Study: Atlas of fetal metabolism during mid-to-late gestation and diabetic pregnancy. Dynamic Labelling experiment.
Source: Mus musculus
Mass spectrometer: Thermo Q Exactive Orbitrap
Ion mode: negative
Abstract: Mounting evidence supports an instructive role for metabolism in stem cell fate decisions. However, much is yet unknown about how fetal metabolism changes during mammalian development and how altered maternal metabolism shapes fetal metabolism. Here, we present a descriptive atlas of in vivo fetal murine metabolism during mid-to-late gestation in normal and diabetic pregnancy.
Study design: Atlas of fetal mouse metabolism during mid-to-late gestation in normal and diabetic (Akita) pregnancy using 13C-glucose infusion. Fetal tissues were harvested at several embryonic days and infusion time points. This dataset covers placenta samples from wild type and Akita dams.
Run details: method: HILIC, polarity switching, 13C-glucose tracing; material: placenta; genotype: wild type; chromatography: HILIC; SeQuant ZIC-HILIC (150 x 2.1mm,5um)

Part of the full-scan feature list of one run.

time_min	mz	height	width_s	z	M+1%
8.35	438.944	5.4e4	14	-	-
8.35	260.124	5.1e4	17	-	-
8.35	232.021	4.8e4	23	-	-
8.35	545.979	4.4e4	13	-	-
8.35	140.015	4.2e4	27	-	-
8.35	281.952	3.2e4	23	-	-
8.35	158.924	2.9e4	34	-	-
8.35	373.920	2.2e4	13	-	-
8.35	81.044	1.3e4	34	-	-
8.40	319.907	6.8e4	17	-	-
8.40	303.934	6.6e4	23	-	-
8.40	357.946	5.3e4	20	-	-
8.40	622.067	4.3e4	20	-	-
8.40	395.902	3.5e4	20	-	-
8.40	350.049	3.2e4	17	-	-
8.40	439.866	2.2e4	17	-	-
8.46	275.021	1.2e5	10	-	-
8.46	289.017	8.2e4	20	-	-
8.46	154.995	7.7e4	24	-	-
8.46	72.992	6.4e4	27	-	-
8.46	379.928	6.1e4	27	-	-
8.46	252.972	4.8e4	20	-	-
8.46	72.016	3.8e4	20	-	-
8.46	359.900	3.1e4	17	-	-
8.46	136.984	3.1e4	20	-	-
8.46	343.926	2.8e4	24	-	-
8.46	73.019	2.6e4	20	-	-
8.46	401.910	2.6e4	30	-	-
8.46	170.969	2.5e4	17	-	-
8.46	185.075	2.4e4	37	-	-
8.46	256.863	2.4e4	27	-	-
8.46	417.884	2.1e4	13	-	-
8.46	152.935	1.6e4	20	-	-
8.46	461.848	1.5e4	17	-	-
8.46	229.093	1.4e4	20	-	-
8.46	423.892	1.4e4	24	-	-
8.52	296.122	7.4e4	17	-	-
8.52	236.873	6.7e4	30	-	-
8.52	240.889	6.3e4	68	-	-
8.52	232.901	5.0e4	24	-	-
8.52	174.917	4.4e4	34	-	-
8.52	746.282	4.4e4	17	-	-
8.52	96.972	3.9e4	30	-	-
8.52	316.858	3.8e4	27	-	-
8.52	285.049	3.6e4	20	-	-
8.52	515.860	2.8e4	20	-	-
8.52	477.905	2.4e4	20	-	-
8.52	387.116	2.1e4	13	-	-
8.52	292.839	1.6e4	17	-	-
8.52	353.148	1.4e4	34	-	-
8.52	124.050	1.3e4	20	-	-
8.52	356.850	1.1e4	13	-	-
8.57	174.946	1.2e5	37	-	-
8.57	336.886	1.1e5	24	-	-
8.57	308.057	1.1e5	37	-	-
8.57	136.961	9.4e4	33	-	-
8.57	220.899	9.2e4	30	-	-
8.57	314.905	8.4e4	20	-	-
8.57	276.865	7.3e4	27	-	-
8.57	158.943	6.8e4	82	-	-
8.57	238.909	6.7e4	44	-	-
8.57	456.845	5.6e4	20	-	-
8.57	98.972	4.7e4	33	-	-
8.57	352.860	4.6e4	17	-	-
8.57	582.120	4.5e4	20	-	-
8.57	318.876	4.5e4	27	-	-
8.57	434.863	3.5e4	13	-	-
8.57	358.868	3.1e4	27	-	-
8.57	254.912	3.1e4	20	-	-
8.57	340.857	3.1e4	30	-	-
8.57	472.819	3.0e4	20	-	-
8.57	167.943	2.8e4	78	-	-
8.57	499.887	2.8e4	24	-	-
8.57	380.850	2.8e4	27	-	-
8.57	478.827	2.5e4	17	-	-
8.57	234.913	2.2e4	37	-	-
8.57	330.879	2.2e4	79	-	-
8.57	576.804	2.2e4	14	-	-
8.57	236.902	2.2e4	17	-	-
8.57	356.831	2.1e4	13	-	-
8.57	418.805	2.0e4	13	-	-
8.57	451.125	2.0e4	17	-	-
8.57	252.923	2.0e4	40	-	-
8.57	521.868	1.6e4	17	-	-
8.57	202.118	1.5e4	17	-	-
8.57	374.842	1.5e4	20	-	-
8.57	276.894	1.5e4	14	-	-
8.57	255.074	1.4e4	17	-	-
8.57	224.082	1.1e4	17	-	-
8.63	260.892	1.1e5	51	-	-
8.63	300.884	5.1e4	62	-	-
8.63	348.954	5.1e4	27	-	-
8.63	286.012	2.7e4	79	-	-
8.63	402.832	2.3e4	20	-	-
8.63	396.824	2.1e4	20	-	-
8.63	269.054	2.0e4	14	-	-
8.63	362.840	1.7e4	20	-	-
8.63	494.801	1.5e4	17	-	-
8.63	398.129	1.5e4	17	-	-
8.69	306.083	9.1e4	17	-	-
8.69	152.001	5.1e4	34	-	-
8.69	90.026	5.0e4	33	-	-
8.69	467.033	4.1e4	14	-	-
8.69	274.954	2.9e4	17	-	-
8.69	378.980	2.6e4	24	-	-
8.69	194.988	2.0e4	17	-	-
8.69	296.936	2.0e4	17	-	-
8.74	292.042	1.0e5	20	-	-
8.74	504.082	1.0e5	17	-	-
8.74	293.046	7.0e4	20	-	-
8.74	236.987	4.9e4	33	-	-
8.74	321.062	4.6e4	14	-	-
8.74	651.115	3.6e4	14	-	-
8.74	143.045	3.5e4	17	-	-
8.74	601.137	3.4e4	27	-	-
8.74	294.049	2.9e4	13	-	-
8.74	272.088	2.8e4	34	-	-
8.74	177.033	2.1e4	14	-	-
8.74	281.087	1.5e4	20	-	-
8.74	125.096	1.2e4	64	-	-
8.80	283.029	1.4e5	17	-	-
8.80	241.029	9.8e4	17	-	-
8.80	320.996	9.6e4	13	-	-
8.80	141.018	8.2e4	17	-	-
8.80	99.007	7.6e4	17	-	-
8.80	228.048	7.4e4	17	-	-
8.80	217.029	7.2e4	13	-	-
8.80	219.047	6.5e4	13	-	-
8.80	177.039	5.8e4	13	-	-
8.80	159.029	5.6e4	17	-	-
8.80	342.978	5.4e4	13	-	-
8.80	361.006	4.6e4	17	-	-
8.80	320.074	3.6e4	13	-	-
8.80	336.970	3.4e4	13	-	-
8.80	444.090	3.3e4	13	-	-
8.80	97.028	2.9e4	27	-	-
8.80	302.986	2.8e4	13	-	-
8.80	439.095	2.5e4	13	-	-
8.80	605.192	2.3e4	51	-	-
8.80	462.937	2.3e4	13	-	-
8.80	342.056	2.2e4	13	-	-
8.86	125.023	1.0e5	17	-	-
8.86	157.010	8.9e4	30	-	-
8.86	221.011	6.0e4	17	-	-
8.86	319.043	5.8e4	31	-	-
8.86	349.161	4.9e4	13	-	-
8.86	314.018	4.8e4	40	-	-
8.86	118.050	3.8e4	41	-	-
8.86	205.051	3.0e4	17	-	-
8.86	370.936	2.1e4	17	-	-
8.86	222.061	2.0e4	13	-	-
8.86	239.022	1.7e4	17	-	-
8.86	206.988	1.5e4	38	-	-
8.86	386.181	1.4e4	65	-	-
8.91	341.108	1.3e5	27	1	14
8.91	503.160	1.2e5	27	1	23
8.91	152.985	1.2e5	17	-	-
8.91	289.115	8.9e4	20	1	24
8.91	383.118	6.5e4	27	-	-
8.91	168.989	5.2e4	24	-	-
8.91	405.100	5.1e4	27	-	-
8.91	425.129	3.8e4	27	-	-
8.91	221.066	3.5e4	27	-	-
8.91	171.999	2.2e4	27	-	-
8.91	443.139	2.0e4	74	-	-
8.91	145.013	1.6e4	51	-	-
8.91	236.104	1.3e4	61	-	-
8.91	207.936	1.2e4	55	-	-
8.91	356.942	1.2e4	21	-	-
8.96	285.030	8.5e4	21	-	-
8.96	283.525	7.5e4	17	2	27
8.96	522.040	5.9e4	17	-	-
8.96	283.023	5.7e4	17	-	-
8.96	402.079	5.2e4	17	-	-
8.96	535.035	5.0e4	20	-	-
8.96	453.019	4.5e4	21	-	-
8.96	198.935	4.3e4	75	-	-
8.96	593.048	4.3e4	17	-	-
8.96	262.993	3.8e4	20	-	-
8.96	706.987	3.7e4	17	-	-
8.96	685.005	3.0e4	17	-	-
8.96	603.002	2.0e4	14	-	-
8.96	728.968	1.9e4	14	-	-
8.96	525.050	1.6e4	14	-	-
8.96	116.933	1.1e4	48	-	-
9.02	447.061	1.3e5	17	-	-
9.02	132.029	1.1e5	21	1	16
9.02	111.019	1.1e5	21	-	-
9.02	609.009	5.4e4	21	1	35
9.02	469.043	5.4e4	17	-	-
9.02	175.035	5.1e4	17	-	-
9.02	304.060	4.4e4	17	-	-
9.02	247.031	4.1e4	17	-	-
9.02	590.038	3.8e4	17	1	33
9.02	280.882	3.7e4	82	-	-
9.02	244.021	3.0e4	21	-	-
9.02	630.991	2.2e4	14	-	-
9.02	386.015	2.0e4	14	-	-
9.02	326.851	1.7e4	48	-	-
9.02	406.848	1.4e4	41	-	-
